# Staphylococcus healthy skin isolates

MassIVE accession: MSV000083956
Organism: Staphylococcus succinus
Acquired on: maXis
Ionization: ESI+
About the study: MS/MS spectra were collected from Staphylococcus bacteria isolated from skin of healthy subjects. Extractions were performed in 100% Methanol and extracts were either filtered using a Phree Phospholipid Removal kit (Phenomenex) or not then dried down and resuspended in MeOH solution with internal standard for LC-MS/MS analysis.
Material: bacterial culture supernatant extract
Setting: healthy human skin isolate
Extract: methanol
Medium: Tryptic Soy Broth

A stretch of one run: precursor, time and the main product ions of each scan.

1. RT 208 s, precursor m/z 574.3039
strong (>30%): 116.0699 187.1059 215.1366 247.1427
medium (5-30%): 110.0736 120.0791 183.1473 195.1115 211.1421 216.1415 219.1474 229.1526 244.1230 245.1134 263.1336 326.2107 328.2213 360.2250 409.2415
weak (<5%): 139.1215 147.0776 167.1170 169.1326 173.0936 188.1059 196.1190 213.1244 216.1065 220.1440 230.1173 231.1480 251.1509 260.0981 361.2278 362.1896 526.2358

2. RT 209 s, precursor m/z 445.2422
strong (>30%): 136.0741 217.1318 229.1525 235.1423 245.1264 263.1374 383.2259
medium (5-30%): 155.0795 218.1333 230.1547 236.1432 264.1408 286.1747 314.1725 360.1906 384.2299 399.1993
weak (<5%): 116.0701 127.0873 183.1476 246.1286 252.1303 254.1460 261.1201 287.1755 302.1475 337.2273 379.6914 400.2020 422.2421

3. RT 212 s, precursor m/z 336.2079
strong (>30%): 120.0780 132.1011 171.1466 195.1136 199.1404
medium (5-30%): 86.0749 86.0977 87.0970 93.0742 98.0629 103.0522 121.0535 121.0825 126.0549 147.0841 167.1162 169.1315 171.1202 172.1522 180.0982 195.0723 198.1314 199.0843 214.1388 217.1346 218.1358 263.1166 266.1887 279.1655 280.1757 293.1983 294.1772 314.1491 314.1822 315.1663 316.1786

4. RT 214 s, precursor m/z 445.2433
strong (>30%): 136.0753 217.1300 229.1518 235.1412 245.1232 263.1370 286.1742 383.2281
medium (5-30%): 116.0734 137.0761 155.0791 172.0638 173.1305 183.1510 201.1219 218.1328 230.1097 230.1672 231.1009 236.1454 244.1175 246.1197 261.1218 264.1414 278.1240 287.1613 302.1550 318.1873 342.1761 360.1905 361.1849 365.2253 384.2283 399.2061 400.2040 428.1218

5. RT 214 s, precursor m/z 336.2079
strong (>30%): 120.0799 132.1015 171.1487 199.1420
medium (5-30%): 77.9499 86.0937 91.0520 98.0611 116.0687 121.0685 126.0555 168.1020 169.1323 172.1454 183.1405 195.1103 200.1385 201.1250 210.0564 216.0596 217.1350 218.1309 228.1283 245.1201 266.1857 279.1714 294.1800 296.1959 297.2063 314.1729
weak (<5%): 167.1265 225.1283 235.1214 303.1734

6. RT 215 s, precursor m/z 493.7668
strong (>30%): 116.0700 229.1539 263.1369
medium (5-30%): 86.0996 117.0661 120.0782 136.0720 155.0799 171.1467 183.1497 187.0666 199.1445 211.1369 217.1317 224.1438 230.1470 231.1675 235.1405 236.1212 240.1524 240.1741 244.1078 245.1252 252.1360 264.1445 268.1680 337.2233 356.1325 360.1928 362.2036 365.2135 383.2279 384.2325 399.1960 401.2011 480.2741

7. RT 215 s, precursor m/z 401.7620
strong (>30%): 229.1553 251.1510
medium (5-30%): 84.0447 86.0907 116.0699 132.0984 166.0637 167.0752 178.1299 184.1590 206.1153 211.1396 212.1453 223.1492 224.1655 230.1577 233.1404 234.1268 235.1335 249.0903 250.0991 279.1415 310.2090 364.1729 364.2260 366.2318 376.1922 400.2126
weak (<5%): 120.0831 183.1226 195.1068 222.1027 235.1504 269.1169 324.2427 337.0863

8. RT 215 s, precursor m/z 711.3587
strong (>30%): 331.1592 428.2073
medium (5-30%): 116.0680 120.0815 121.0809 154.0901 181.0938 183.1516 195.1118 198.1257 211.1392 213.1182 215.1347 216.0965 226.1195 229.1521 230.1154 231.1095 234.0995 244.1266 245.1142 278.1487 294.1764 296.1619 309.1671 323.1624 327.2173 332.1603 374.2084 419.2387 429.2115 526.2590 575.2762 617.3399 673.3383 706.3221

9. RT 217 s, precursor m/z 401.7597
strong (>30%): 116.0689 229.1544
medium (5-30%): 102.0493 166.0569 167.0665 183.1477 197.1018 203.0636 203.1118 205.1309 211.1455 221.0643 221.1053 225.0667 230.1252 230.1644 236.1384 245.1510 249.0819 251.1432 254.0581 261.1313 267.1265 270.1099 271.1571 279.1509 284.1714 310.2191 319.2109 346.2291 362.1785 364.2253 365.2374 369.1147 376.1801 379.6915

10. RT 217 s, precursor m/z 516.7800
strong (>30%): 116.0692 229.1565 245.1142 342.1796
medium (5-30%): 110.0714 117.0693 166.0832 171.0740 171.1236 171.1453 173.1273 183.1523 195.0784 197.1257 199.1353 208.0979 219.0719 229.1309 230.1488 236.1413 243.1340 244.1292 246.1186 247.0791 247.1201 251.1312 251.1507 279.1402 320.2096 344.1223 344.1809 348.1948 364.2296 392.2256 456.2693 472.3011

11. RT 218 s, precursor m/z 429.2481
strong (>30%): 229.1541 298.1768 299.1027 429.2466
medium (5-30%): 104.0489 105.1321 116.0726 130.0560 158.0834 171.0925 171.1150 174.0555 175.1051 183.1487 194.0966 198.1326 202.0524 215.1329 223.1006 227.1500 230.1512 271.1061 290.1570 291.1759 298.7794 299.1793 301.1087 313.1773 316.1607 317.1702 382.1891 385.1957 388.1644 412.1764
weak (<5%): 157.0731 199.1136

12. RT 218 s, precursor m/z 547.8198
strong (>30%): 116.0700 229.1529
medium (5-30%): 117.0810 118.0694 155.0808 160.0814 167.1170 171.1466 173.1247 183.1454 195.1179 200.1364 211.1044 213.1149 215.1384 226.1249 230.1147 230.1601 235.1341 244.1320 245.1110 247.1533 261.1204 263.1346 274.1505 282.1189 326.1897 342.1829 399.1967 546.2861
weak (<5%): 128.1098 184.1547 199.1518 211.1474 362.1654 529.2889

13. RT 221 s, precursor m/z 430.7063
strong (>30%): 148.0591 229.1520
medium (5-30%): 110.0712 116.0615 131.0382 148.0827 165.0485 165.0693 186.0961 197.1459 199.1061 201.0896 209.0859 210.0812 212.1238 220.1005 226.1199 228.1250 243.1342 243.1552 244.1346 244.1661 249.1212 263.0839 263.1432 264.1355 271.1757 299.1126 299.1359 299.1613 310.1331 317.2000 327.1382 327.1669 341.1244 386.2312

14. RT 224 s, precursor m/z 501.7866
strong (>30%): 213.1575 229.1525 383.2275
medium (5-30%): 116.0503 116.0703 136.0767 155.0793 156.0865 178.1353 183.1516 185.1615 214.1593 217.1297 218.1378 229.1057 230.1356 230.1564 243.1315 245.1286 246.1357 286.1734 310.2152 338.2005 376.2222 384.2323 399.1979 408.1925 409.1880 473.2671
weak (<5%): 186.1644 195.1155 215.1399 261.1241 287.1810 344.1730 371.2121

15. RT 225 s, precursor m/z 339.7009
strong (>30%): 116.0709 212.1159
medium (5-30%): 117.0758 185.1081 195.0876 196.0977 213.1237 223.0853 325.2006 326.2002
weak (<5%): 84.0447 86.1021 91.0512 98.0590 119.0471 132.1014 135.0923 163.0935 164.0568 183.1333 185.0776 210.0993 211.1256 238.1141 241.1155 280.1808 299.1151 308.1911

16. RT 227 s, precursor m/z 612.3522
strong (>30%): 199.1452 213.1187 215.1364 227.1012 229.1519 230.1092 230.1512 244.1251 298.2130 344.1786
medium (5-30%): 101.0701 116.0676 118.0819 171.1440 183.1491 192.0854 200.1498 213.0904 217.0290 245.1160 247.1078 260.1429 263.1448 287.1530 298.1829 326.2002 339.2057 341.1852 345.1807 346.1879 350.1090 358.2092 360.2030 429.2193 440.2404 583.3330

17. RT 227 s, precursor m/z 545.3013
strong (>30%): 173.1290 201.1212 229.1532 230.1655 300.2000 383.2308
medium (5-30%): 115.0831 116.0725 120.0652 126.0545 133.0828 155.0796 171.0536 171.1158 178.0644 195.1078 212.1085 217.1306 235.0957 235.1394 244.0979 244.1315 245.1268 245.1865 248.1130 255.1680 263.0984 279.1424 303.1552 324.1519 326.2010 376.1863 397.2440 435.2508 454.1876 543.3040

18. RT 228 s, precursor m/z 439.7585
strong (>30%): 229.1525
medium (5-30%): 94.0609 103.0616 111.0747 116.0015 116.0713 118.0834 133.0892 170.1161 182.0888 183.1371 184.1568 197.1303 205.0840 211.1399 223.1268 227.1049 229.0939 229.1212 230.1462 231.1624 244.1025 244.1324 245.1325 255.1613 257.1503 274.1060 279.2294 280.0600 287.1793 299.1559 394.2200 395.2079 396.2367 437.1439 438.2101

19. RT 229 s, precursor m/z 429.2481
strong (>30%): 298.1739 429.2456
medium (5-30%): 116.0510 132.0647 157.0720 158.0858 159.0846 160.1018 171.0944 171.1200 172.1128 198.1104 211.0632 212.1436 227.1512 229.1574 242.1170 246.1406 247.1095 270.1656 297.1854 299.1761 313.1411 316.1636 328.2292 345.6615 416.1813 425.2436
weak (<5%): 144.0789 147.0455 169.0492 226.1679 233.1357 237.1392 239.0675 244.1267

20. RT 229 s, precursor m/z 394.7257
strong (>30%): 229.1562
medium (5-30%): 86.0956 93.0343 116.0745 127.0395 141.0672 159.0975 169.0871 181.0726 183.1486 188.0577 194.1110 205.1108 206.0885 213.1518 219.1169 220.1123 221.0908 223.1455 228.0307 229.1244 230.1329 234.1519 236.1342 247.1506 251.1376 262.1590 276.1714 279.1280 280.1282 299.0606 299.1454 300.1584 316.1633 368.2046 393.1704

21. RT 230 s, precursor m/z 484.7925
strong (>30%): 132.1018 199.1074 229.1570 251.1367 298.1763 397.2419 473.2809
medium (5-30%): 86.0971 116.0729 120.0767 169.1360 171.1115 181.0950 215.1398 217.1431 236.1356 268.1983 270.1568 278.1468 279.1287 279.1720 280.1648 286.0469 296.1550 296.2017 297.1862 299.1793 337.2084 345.7082 346.2174 369.2527 376.2227 379.2239 397.1935 398.2370 478.2981

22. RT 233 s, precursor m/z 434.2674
strong (>30%): 197.1281
medium (5-30%): 84.0317 120.0831 132.1021 150.0866 169.1282 179.1185 180.1022 182.0885 198.1280 199.1256 204.1092 212.1426 222.0442 230.1455 244.1308 261.1639 263.1383 268.2068 279.1741 294.1423 295.1195 295.1832 296.1773 296.2009 308.0864 327.1746 353.2505 365.2475 367.2691 393.2444 394.2625 395.2643 396.2532 414.1701 423.2141

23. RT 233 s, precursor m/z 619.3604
strong (>30%): 213.1559 227.0998 229.1557 230.1112 244.1291 245.1315 312.2263 344.1835 345.1805 455.2603 583.3186
medium (5-30%): 118.0847 183.1072 183.1528 185.1554 193.1388 195.1077 214.1518 229.0901 229.1145 231.0954 245.1056 246.1072 265.1437 298.1717 313.2376 316.1835 326.1413 326.2077 342.1770 360.1777 427.2556 457.2639 555.3264 563.2648 617.3096

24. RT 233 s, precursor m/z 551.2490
strong (>30%): 116.0691 200.1374 227.0899 229.1527 230.1069 245.1034 251.1308 255.1127 337.2121 420.1513 438.1591 551.2415
medium (5-30%): 120.0804 126.0417 133.0636 183.1411 184.1401 195.1068 196.1373 199.1217 211.1454 217.1320 230.1572 231.1198 244.1254 245.1359 275.1042 279.0660 279.1364 281.1322 325.1881 326.2060 330.2191 408.2537 474.2792 478.3032

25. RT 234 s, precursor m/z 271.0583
strong (>30%): 271.0583
medium (5-30%): 184.0423 243.0605
weak (<5%): 198.0689 211.1605 215.0753 219.0413 251.9355 253.0402

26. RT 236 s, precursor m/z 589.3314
strong (>30%): 184.0752 229.1529 326.2061 347.1423
medium (5-30%): 86.0891 116.0738 118.0844 163.0448 169.0963 169.1278 170.0653 227.1154 229.1071 230.1136 230.1474 231.1714 236.1427 237.1596 241.1222 244.1323 245.1165 247.1308 248.1129 264.1288 280.1846 283.1053 289.0625 311.2182 319.1476 327.2115 331.1679 341.1533 342.1897 377.1905 380.9804 534.2379

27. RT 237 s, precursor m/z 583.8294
strong (>30%): 241.1545 263.1408 344.1810
medium (5-30%): 120.0816 167.1199 181.1024 195.1061 199.1071 217.1277 227.0532 227.0996 228.1029 229.1061 229.1553 230.1164 242.1547 245.1237 246.1218 247.1308 264.1295 314.1883 341.1735 342.1090 342.1541 343.1869 344.0887 345.1877 358.2069 360.1925 399.2085 428.2792 435.2487 455.2537 457.2759 469.2639 582.3220

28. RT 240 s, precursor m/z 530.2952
strong (>30%): 116.0657 229.1587 230.1515 283.1053 530.3014
medium (5-30%): 127.0836 183.0068 199.0767 200.1441 208.1313 214.0684 215.1011 215.1370 227.1275 230.1114 235.1088 242.0824 244.1335 245.1554 246.1182 246.1373 257.0984 281.1183 299.0504 306.1243 308.1956 324.1367 327.2178 368.0686 370.2086 406.1636 443.0493 448.1602 453.2071 488.2227 528.3287

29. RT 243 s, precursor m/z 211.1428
strong (>30%): 211.1393
medium (5-30%): 98.0596 108.0478 164.1038 169.0463 183.0962 193.1443 195.0724

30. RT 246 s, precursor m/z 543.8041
strong (>30%): 116.0705 229.1550
medium (5-30%): 120.0861 183.1420 185.0797 190.0964 211.1456 215.1498 217.1344 218.0930 224.1460 226.0870 226.1188 233.1341 234.1387 245.0970 255.1070 256.1064 261.1306 283.0459 308.1946 312.2013 326.2055 338.1814 343.1880 347.1487 354.1519 384.1525 410.2120 473.2760 483.2601 505.2470
weak (<5%): 223.1342 348.1618 362.2209 395.1544

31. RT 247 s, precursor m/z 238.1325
strong (>30%): 238.1317
medium (5-30%): 105.0355 163.0715
weak (<5%): 94.0629 117.0596 117.0902 121.0836 123.0399 130.0737 163.0981 165.8687 168.0794 197.1262 221.1077 221.1527 221.2314 236.1187

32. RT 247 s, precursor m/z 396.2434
strong (>30%): 212.1217 229.1532
medium (5-30%): 98.9899 116.0363 116.0725 121.0865 125.1101 132.1116 158.0562 166.0491 194.0639 195.0851 197.1025 212.0926 230.1242 235.0750 239.1113 246.1163 252.1129 259.1273 280.1707 281.1658 293.1462 325.1822 334.1905 353.1918 374.1697 394.0815
weak (<5%): 167.0618 243.1129 247.1059 249.1639 269.1682 317.2094 352.1407 356.0706

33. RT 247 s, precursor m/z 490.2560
strong (>30%): 132.1014 170.0620 229.1514 245.1268
medium (5-30%): 86.0964 87.0996 127.0869 140.0652 175.0970 183.1504 187.1275 188.0764 203.1321 211.1270 213.1587 215.1438 227.1058 230.1327 235.1140 237.0869 263.1080 285.2007 286.1549 289.1329 305.1550 337.1311 345.1927 346.0497 359.1560 359.1886 364.0894 364.2621 365.2144 409.2775 473.2514 488.2224

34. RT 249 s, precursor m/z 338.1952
strong (>30%): 93.0316 119.0281 120.0788 169.9996 183.1538 196.0839 219.1432 219.1672 233.9814 236.0925 237.1431 245.0888 248.1850 248.8893 249.1469 275.1678 276.1916 292.1926 294.1797 309.1272 321.1753
medium (5-30%): 198.0628 225.1477 277.2021

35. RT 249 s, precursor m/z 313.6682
strong (>30%): 116.0701 273.1326 301.1273
medium (5-30%): 109.0964 116.0536 121.0252 148.1163 160.0462 161.0520 162.0633 173.1103 178.0644 183.1458 186.1008 188.0417 200.1598 205.0718 206.0565 231.0896 232.0871 273.0505 274.1321 277.2155 296.2299 301.0616
weak (<5%): 87.1023 149.1315 158.1040 179.0610 193.1378 195.0110 207.0566 278.2234 283.1379 302.1227

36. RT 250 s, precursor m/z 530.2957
strong (>30%): 229.1503 230.1674 530.2971
medium (5-30%): 136.0759 142.9584 155.0641 183.1522 205.1361 227.1247 228.1366 231.1733 244.1329 245.1263 247.1401 251.0808 263.1525 268.0887 282.1412 284.1124 296.0991 301.1548 302.1472 313.1635 319.9326 343.2371 356.1511 376.2194 396.2032 399.1839 403.2361 413.2076 415.2189 416.1675 438.1723 486.1975 527.1055

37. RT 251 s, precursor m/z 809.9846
strong (>30%): 473.2749
medium (5-30%): 211.1442 230.1137 245.1138 308.1955 342.1789 360.1873 376.2205 409.2498 474.2859 572.3431 638.3460
weak (<5%): 187.1147 215.1376 231.1105 244.1240 246.1157 258.1027 263.1378 279.1597 309.1915 312.1919 353.1160 365.2141 377.2233 391.2286 392.2383 428.2041 475.1690 493.7315 522.3173 539.2728 573.3254 650.3740 789.3486 807.3931

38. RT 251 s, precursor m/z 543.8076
strong (>30%): 116.0711 229.1548
medium (5-30%): 117.0735 183.1517 218.0859 233.1382 234.1463 245.0993 261.1333 326.2063 358.1914 365.1783 392.1716 505.2236 505.2595
weak (<5%): 120.0570 138.1279 202.0545 215.1434 229.1158 230.1592 255.1079 260.0836 261.1009 289.1681 337.1536 376.2482 386.1864 399.1412 409.6662 414.4640 420.1885 434.2096 455.2520 473.2565 477.2592

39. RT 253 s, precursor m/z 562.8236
strong (>30%): 116.0690 118.0840 171.1470 227.0934 229.1535 245.1182 344.1779 345.1892
medium (5-30%): 110.0696 161.0535 171.0666 171.1246 183.1464 185.0878 197.1133 208.1033 213.1133 217.1166 239.1078 244.0442 244.1089 264.0982 273.1284 273.1794 276.1798 305.1175 322.0670 324.1347 342.1312 394.1875 427.2423 435.2329 537.3154 543.2820 545.3401 555.3177

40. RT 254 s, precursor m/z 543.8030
strong (>30%): 116.0671 229.1518 230.1558 233.1416
medium (5-30%): 189.0893 211.1409 215.1439 225.1649 229.1150 230.1109 232.1881 235.0611 244.1113 245.1129 246.1000 249.1109 255.1039 256.1993 268.1869 279.1712 289.1127 315.1918 320.9214 331.2141 332.1333 337.1664 342.2217 358.1991 376.2158 391.0801 400.2332 420.1615 441.7164 503.9963 505.2597 527.2840
